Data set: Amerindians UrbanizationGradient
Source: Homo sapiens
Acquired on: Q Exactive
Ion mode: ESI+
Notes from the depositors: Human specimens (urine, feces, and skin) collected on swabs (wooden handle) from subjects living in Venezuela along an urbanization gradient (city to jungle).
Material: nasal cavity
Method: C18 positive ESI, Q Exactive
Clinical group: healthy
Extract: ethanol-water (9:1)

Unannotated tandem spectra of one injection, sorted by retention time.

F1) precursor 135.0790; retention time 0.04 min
93.0448 (100), 94.0527 (80), 135.0792 (65), 84.0320 (11), 107.0856 (4), 95.0609 (4), 83.0242 (3), 56.0375 (2), 79.0544 (1), 81.0450 (1), 109.0396 (1), 95.0558 (1)

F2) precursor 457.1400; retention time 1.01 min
245.0697 (100), 217.0755 (83), 140.0681 (54), 381.1217 (47), 199.0637 (40), 363.1108 (24), 227.0597 (19), 297.0367 (12), 257.0326 (7), 263.0801 (7), 152.1567 (5), 131.1257 (5), 72.9605 (4)

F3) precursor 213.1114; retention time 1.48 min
153.0912 (100), 195.1017 (67), 213.1103 (56), 107.0858 (54), 93.0701 (50), 177.0910 (45), 149.0963 (43), 135.0805 (39), 169.0863 (38), 167.1072 (37), 109.0650 (33), 167.0341 (32), 95.0858 (29), 125.0599 (29), 151.0754 (27), 125.0961 (26), 141.0548 (26), 99.0443 (25)

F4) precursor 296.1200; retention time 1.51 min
182.0119 (100), 136.0064 (30), 108.9955 (11), 152.0378 (10), 296.1168 (4), 250.1107 (3), 71.0860 (1), 183.0156 (1), 99.0804 (1), 120.0808 (1), 126.0221 (1), 127.0062 (1)

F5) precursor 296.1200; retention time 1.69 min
182.0119 (100), 136.0064 (27), 108.9955 (11), 152.0378 (9), 296.1168 (5), 250.1110 (3), 232.9286 (2), 99.0805 (1), 126.0222 (1), 71.0859 (1), 127.0060 (1), 209.1176 (1), 250.9392 (1)

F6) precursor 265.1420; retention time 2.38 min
265.1412 (100), 99.0442 (15), 93.0700 (10), 85.0650 (9), 247.1326 (9), 205.1229 (8), 121.1013 (7), 207.1016 (6), 123.0805 (5), 187.1119 (5), 109.0650 (5), 189.0914 (5), 165.0912 (4), 161.0965 (4), 159.1170 (4), 119.0858 (4), 137.0963 (4), 181.0861 (4)

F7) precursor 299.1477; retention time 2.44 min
299.1459 (100), 99.0442 (44), 127.1117 (38), 155.1068 (34), 263.1638 (31), 195.1019 (31), 95.0492 (28), 111.0806 (28), 135.0804 (27), 71.0495 (27), 109.1013 (26), 109.0649 (25), 183.1018 (24), 107.0856 (23), 95.0856 (22), 133.1013 (21), 149.0964 (20), 137.0962 (20)

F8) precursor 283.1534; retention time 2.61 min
99.0442 (100), 283.1514 (91), 183.1018 (86), 265.1425 (56), 165.0912 (55), 125.0962 (47), 135.0805 (44), 223.1330 (40), 245.0697 (37), 247.1334 (32), 107.0856 (31), 227.1282 (30), 123.0805 (29), 137.0963 (29), 189.1119 (27), 101.0598 (27), 109.0649 (26), 125.0599 (26)

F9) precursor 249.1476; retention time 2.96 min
249.1464 (100), 191.1068 (26), 171.1170 (22), 145.1013 (18), 131.0857 (18), 231.1381 (18), 173.0963 (18), 189.1275 (11), 99.0442 (9), 213.1277 (8), 185.1330 (7), 161.0960 (6), 147.1167 (6), 143.0857 (5), 123.0805 (5), 93.0702 (5), 109.0650 (5), 105.0699 (5)

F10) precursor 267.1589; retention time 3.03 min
99.0441 (100), 267.1571 (85), 249.1485 (58), 191.1067 (56), 209.1174 (45), 231.1378 (42), 121.1012 (39), 109.0648 (36), 107.0856 (34), 93.0699 (34), 189.1275 (33), 123.0805 (33), 95.0492 (32), 95.0856 (31), 145.1015 (31), 81.0701 (30), 119.0856 (30), 151.0757 (29)

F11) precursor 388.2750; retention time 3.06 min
307.1898 (100), 99.0442 (87), 325.2005 (75), 59.0497 (73), 183.1018 (63), 111.0804 (58), 127.0753 (57), 107.0857 (55), 95.0856 (55), 125.0963 (54), 109.0648 (51), 123.0806 (48), 97.0649 (48), 121.1013 (46), 153.0912 (44), 95.0492 (43), 85.0650 (42), 289.1797 (41)

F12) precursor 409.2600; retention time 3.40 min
409.2571 (100), 99.0442 (19), 125.0962 (18), 123.0805 (16), 109.0650 (15), 107.0858 (14), 85.0651 (13), 95.0857 (11), 95.0492 (11), 93.0700 (10), 165.0911 (10), 149.0963 (10), 135.0805 (9), 119.0857 (9), 127.0754 (9), 121.1013 (9), 111.0806 (9), 153.0911 (9)

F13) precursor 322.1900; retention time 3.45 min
157.0499 (100), 135.0806 (100), 95.0857 (72), 107.0857 (69), 109.0650 (68), 123.0806 (62), 99.0441 (61), 93.0701 (61), 81.0701 (54), 155.1065 (52), 127.1118 (51), 149.0963 (51), 125.0961 (49), 153.0915 (45), 109.1014 (45), 99.0805 (45), 133.1012 (44), 85.0649 (44)

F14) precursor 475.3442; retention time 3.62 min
125.0962 (100), 439.3219 (95), 107.0856 (75), 121.1014 (74), 421.3106 (72), 119.0857 (72), 133.1014 (65), 59.0497 (62), 161.0963 (62), 149.0964 (61), 95.0855 (61), 159.1172 (59), 135.0805 (56), 99.0442 (53), 145.1014 (52), 187.1483 (49), 123.0806 (49), 109.1012 (48)

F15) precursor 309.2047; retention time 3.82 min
291.1947 (100), 99.0442 (76), 309.2039 (73), 273.1847 (65), 123.0806 (53), 93.0700 (49), 107.0857 (47), 95.0857 (46), 99.0806 (46), 151.1120 (41), 119.0856 (39), 135.0806 (36), 163.1121 (36), 121.1013 (35), 109.0649 (35), 125.0962 (34), 71.0859 (34), 133.1013 (33)

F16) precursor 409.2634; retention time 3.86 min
99.0442 (100), 125.0962 (85), 109.0649 (69), 107.0856 (67), 95.0856 (62), 123.0805 (60), 71.0495 (57), 85.0649 (55), 205.1226 (55), 121.1014 (51), 149.0961 (50), 127.1118 (49), 137.0962 (49), 93.0700 (48), 83.0494 (46), 119.0855 (45), 133.1011 (44), 391.2516 (44)

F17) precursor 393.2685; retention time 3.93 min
393.2643 (100), 125.0963 (72), 99.0442 (70), 123.0804 (58), 95.0856 (57), 107.0857 (52), 93.0701 (48), 127.1118 (47), 149.0235 (47), 127.0755 (47), 109.0649 (46), 109.1014 (45), 71.0495 (43), 135.0805 (42), 85.0650 (42), 205.1222 (39), 121.1012 (37), 163.1123 (36)

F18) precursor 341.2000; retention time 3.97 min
153.0912 (100), 135.1169 (89), 95.0856 (86), 125.0599 (85), 81.0702 (80), 107.0856 (79), 97.0650 (78), 305.1743 (75), 125.0962 (68), 93.0701 (67), 121.1013 (60), 123.0805 (60), 323.1853 (57), 217.1424 (57), 287.1642 (53), 99.0442 (52), 277.1796 (50), 109.1012 (49)

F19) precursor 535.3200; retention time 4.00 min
125.0962 (100), 107.0857 (95), 379.2105 (89), 99.0443 (85), 109.0649 (84), 335.1835 (82), 149.0965 (74), 309.1661 (74), 93.0699 (71), 393.2302 (70), 123.0808 (64), 191.1054 (58), 333.2033 (55), 83.0493 (55), 95.0492 (54), 143.1071 (54), 155.1068 (51), 163.1119 (51)

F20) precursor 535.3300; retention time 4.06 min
535.3316 (100), 125.0964 (15), 107.0856 (11), 99.0442 (11), 379.2103 (10), 393.2286 (10), 335.1835 (10), 333.2039 (9), 93.0701 (9), 251.1257 (9), 95.0856 (8), 419.2466 (8), 81.0702 (8), 109.0649 (8), 59.0497 (8), 123.0809 (8), 191.1057 (8), 309.1663 (8)

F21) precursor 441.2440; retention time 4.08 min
441.2463 (100), 125.0963 (25), 95.0857 (24), 99.0442 (22), 107.0858 (17), 109.0650 (16), 285.0208 (16), 97.1014 (16), 81.0702 (15), 133.1012 (15), 109.1013 (14), 135.0809 (14), 139.1121 (14), 153.0912 (14), 93.0702 (14), 123.0808 (13), 83.0496 (13), 149.0963 (12)

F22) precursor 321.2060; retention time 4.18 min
321.2033 (100), 257.1903 (41), 135.0803 (17), 83.0857 (17), 303.1941 (16), 189.1279 (15), 81.0703 (12), 95.0858 (11), 107.0858 (11), 93.0701 (10), 109.0650 (9), 125.0964 (9), 99.0806 (9), 123.0805 (9), 109.1014 (8), 121.1012 (8), 147.1171 (8), 85.0651 (8)

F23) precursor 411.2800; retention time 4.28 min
99.0442 (100), 107.0858 (80), 81.0702 (76), 93.0700 (69), 125.0963 (69), 123.0807 (63), 109.0649 (60), 71.0495 (53), 163.1122 (50), 121.1013 (49), 109.1014 (49), 95.0856 (48), 127.1117 (46), 205.1224 (44), 67.0547 (43), 119.0857 (41), 155.1069 (40), 97.0650 (40)

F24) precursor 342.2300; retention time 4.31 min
307.1908 (100), 95.0857 (92), 289.1802 (74), 93.0700 (73), 99.0441 (71), 107.0857 (71), 81.0702 (68), 123.0806 (65), 125.0962 (63), 109.1012 (62), 99.0806 (53), 111.0805 (47), 121.1012 (47), 149.0964 (45), 95.0493 (44), 153.0913 (44), 109.0650 (44), 163.1121 (43)

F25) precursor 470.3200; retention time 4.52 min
125.0962 (100), 99.0441 (96), 171.1381 (82), 435.2758 (78), 107.0856 (73), 95.0857 (70), 109.1012 (64), 417.2635 (61), 183.1018 (61), 123.0806 (57), 93.0699 (54), 121.1013 (52), 165.0914 (51), 167.1070 (50), 119.0856 (49), 81.0702 (49), 133.1012 (46), 209.1171 (46)

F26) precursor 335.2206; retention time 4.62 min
335.2190 (100), 173.1178 (21), 109.1012 (17), 95.0856 (14), 85.0650 (11), 81.0701 (11), 125.0961 (10), 99.0806 (9), 93.0699 (9), 155.1068 (9), 107.0856 (9), 119.0856 (8), 161.1326 (8), 317.2096 (8), 67.0547 (8), 71.0860 (7), 133.1013 (7), 299.2261 (7)

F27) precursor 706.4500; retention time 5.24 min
184.0736 (100), 185.0771 (19), 86.0966 (11), 186.0780 (9), 125.0000 (5), 125.0963 (4), 227.1279 (3), 107.0857 (3), 95.0856 (3), 189.1124 (3), 97.1013 (3), 109.1015 (3), 81.0702 (2), 60.0813 (2), 83.0858 (2), 121.1015 (2), 87.0998 (2), 151.1118 (2)

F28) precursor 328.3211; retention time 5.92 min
97.1013 (100), 83.0858 (89), 328.3250 (85), 69.0703 (80), 57.0704 (72), 71.0859 (47), 95.0855 (44), 111.1169 (36), 310.3094 (36), 85.1013 (33), 81.0700 (32), 109.1013 (26), 121.1015 (25), 135.1169 (23), 107.0856 (23), 55.0549 (22), 111.0806 (21), 114.0918 (20)

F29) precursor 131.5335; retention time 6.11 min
88.0044 (100), 97.0097 (68), 115.9642 (25), 89.0021 (16), 98.0073 (11), 111.0203 (7), 116.9723 (5), 100.0144 (4), 117.9597 (4), 106.0149 (4), 78.9989 (3), 87.0042 (2), 112.0182 (1)

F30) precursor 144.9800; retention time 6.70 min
121.9663 (100), 62.9295 (15), 103.9557 (11), 144.9823 (7), 122.9699 (1), 80.9395 (1)

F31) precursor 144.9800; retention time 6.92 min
121.9663 (100), 62.9295 (17), 103.9557 (13), 144.9823 (6), 80.9395 (1)

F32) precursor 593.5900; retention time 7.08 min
310.3099 (100), 262.2531 (60), 309.3263 (32), 327.3371 (23), 263.2563 (19), 264.2691 (8), 250.2530 (7), 280.2635 (7), 142.9388 (6), 81.0703 (6), 311.3139 (6), 95.0857 (4), 82.0653 (2), 282.2806 (2), 109.1016 (2), 119.0859 (2), 135.1175 (2), 61.0765 (2)

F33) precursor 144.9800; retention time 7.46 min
121.9663 (100), 62.9295 (17), 103.9557 (13), 144.9823 (6), 80.9396 (1)

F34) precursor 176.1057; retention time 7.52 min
135.0792 (100), 176.1058 (67), 134.0714 (45), 82.0527 (36), 95.0605 (17), 94.0527 (17), 108.0684 (8), 161.0823 (7), 153.0898 (6), 120.0559 (5), 93.0449 (5), 107.9669 (4), 68.0498 (4), 83.0608 (3), 136.0840 (3), 96.0684 (3), 109.0400 (2), 148.0869 (2)

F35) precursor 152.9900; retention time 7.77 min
88.0044 (100), 89.0021 (79), 97.0097 (61), 111.9684 (49), 98.0074 (43), 129.9790 (26), 100.0143 (26), 70.9422 (25), 111.0203 (24), 115.9641 (22), 112.0180 (20), 101.0112 (17), 117.9596 (15), 133.9747 (13), 88.9525 (10), 138.9801 (10), 135.9702 (9), 140.9755 (7)

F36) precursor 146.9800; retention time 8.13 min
123.9646 (100), 124.0151 (38), 64.9277 (17), 88.9528 (9), 105.9539 (9), 97.0078 (8), 122.0191 (7), 142.0259 (6), 84.9600 (5), 105.0699 (5), 146.9815 (5), 123.0226 (4), 86.9558 (4), 122.9697 (3), 121.9663 (3), 106.9633 (2), 130.0087 (1), 86.9642 (1)

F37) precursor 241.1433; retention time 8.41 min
241.1412 (100), 99.0441 (35), 107.0857 (15), 95.0857 (15), 125.0958 (14), 194.9437 (12), 223.1332 (11), 81.0701 (10), 121.1010 (10), 93.0702 (10), 95.0494 (9), 83.0856 (9), 97.0647 (9), 57.0704 (9), 217.9603 (8), 163.1114 (8), 109.0651 (8), 109.1015 (8)

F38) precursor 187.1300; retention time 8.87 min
119.9753 (100), 118.9674 (46), 116.9518 (33), 134.9624 (30), 117.9597 (30), 88.0218 (28), 163.9654 (25), 115.9640 (17), 56.9652 (16), 164.9082 (15), 187.1266 (14), 116.0020 (14), 97.9914 (11), 141.9838 (10), 55.9350 (10), 84.9599 (9), 134.0129 (9), 83.0854 (8)
